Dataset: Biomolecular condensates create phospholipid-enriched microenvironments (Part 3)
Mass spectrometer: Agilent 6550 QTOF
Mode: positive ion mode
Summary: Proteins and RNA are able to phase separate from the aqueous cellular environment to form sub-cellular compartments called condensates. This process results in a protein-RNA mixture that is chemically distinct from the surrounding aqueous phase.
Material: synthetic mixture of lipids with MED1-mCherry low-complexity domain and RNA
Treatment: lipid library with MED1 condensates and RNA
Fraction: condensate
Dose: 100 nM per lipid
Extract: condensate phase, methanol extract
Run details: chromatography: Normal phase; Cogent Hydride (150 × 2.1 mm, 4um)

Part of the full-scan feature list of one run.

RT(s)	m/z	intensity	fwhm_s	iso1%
726	367.094	3.4e4	140	-
726	412.281	2.2e4	152	-
726	371.253	1.5e4	162	-
727	287.173	2.5e4	14	-
727	353.235	1.3e4	122	-
728	343.111	1.9e4	165	-
730	186.088	2.2e4	18	-
732	146.118	1.6e4	9	-
734	60.044	1.4e4	162	-
735	282.229	1.7e4	15	-
736	681.429	1.9e4	16	-
736	183.149	1.7e4	11	-
738	241.216	8.5e3	7	-
745	213.159	1.8e4	10	-
745	703.442	1.4e4	10	-
745	901.238	8.2e3	8	-
752	185.140	1.9e4	17	-
757	263.236	1.3e4	138	-
757	170.081	1.1e4	5	-
759	724.452	2.8e4	19	72
761	725.455	9.9e3	8	-
763	241.216	9.9e3	24	-
764	922.010	1.2e4	56	-
765	901.238	9.4e3	23	-
766	463.215	1.4e4	10	-
768	249.222	8.7e3	8	-
770	746.465	2.0e4	18	68
779	420.332	1.1e4	59	-
784	768.478	1.2e4	9	-
791	209.190	1.1e4	69	-
797	269.139	1.1e4	49	-
798	199.108	1.6e4	14	-
798	209.154	1.2e4	53	-
800	257.163	1.7e4	16	-
803	142.087	1.2e4	5	-
808	259.178	1.6e4	13	-
817	190.091	1.2e4	69	-
818	161.096	1.5e4	117	-
819	257.163	1.7e4	11	-
819	138.091	1.4e4	110	-
822	209.153	1.1e4	15	-
826	233.114	1.4e4	182	-
827	371.075	3.4e4	166	-
827	203.105	2.7e4	336	-
828	190.090	1.3e4	8	-
837	60.043	1.2e4	32	-
838	343.111	1.1e4	28	-
839	252.240	1.3e4	34	-
840	449.147	3.1e4	31	-
840	279.205	1.3e4	36	-
841	331.046	1.1e4	22	-
842	623.136	7.9e3	11	-
844	555.318	1.6e4	26	-
845	83.060	1.9e4	25	-
846	227.200	8.0e3	9	-
847	449.277	2.1e4	28	-
848	42.032	4.2e4	25	-
848	58.064	2.9e4	23	-
848	279.160	1.7e4	227	-
848	98.071	1.4e4	19	-
848	494.335	1.2e4	16	-
848	177.088	7.8e3	5	-
849	481.302	1.6e4	24	-
849	425.276	1.2e4	20	-
852	463.292	1.1e4	17	-
852	922.010	9.7e3	21	-
853	209.190	1.2e4	28	-
853	241.216	9.7e3	16	-
855	901.237	8.1e3	17	-
857	249.221	9.2e3	22	-
858	269.247	8.9e3	19	-
860	317.057	8.9e3	22	-
864	209.153	1.2e4	34	-
868	263.236	1.3e4	34	-
873	161.096	1.4e4	43	-
874	235.170	1.8e4	229	-
884	129.065	1.5e4	32	-
885	147.113	2.2e4	16	-
886	309.206	1.9e4	58	-
890	323.135	3.0e4	332	-
911	235.169	1.6e4	14	-
921	279.160	1.7e4	9	-
922	261.108	2.3e4	122	-
942	235.170	1.7e4	20	-
947	131.081	3.2e4	97	-
950	119.082	3.3e4	18	-
951	209.117	4.0e4	171	-
953	306.130	2.8e4	142	-
955	310.122	3.3e4	137	-
955	161.096	1.6e4	7	-
959	279.160	1.7e4	7	-
993	296.106	1.2e4	7	-
998	261.109	1.0e4	32	-
1003	629.153	3.2e4	43	27
1011	352.155	1.5e4	36	-
1013	227.159	6.9e3	77	-
1017	407.073	9.1e3	36	-
1017	269.247	6.4e3	60	-
1019	173.091	8.7e3	84	-
1022	366.170	2.6e4	42	-
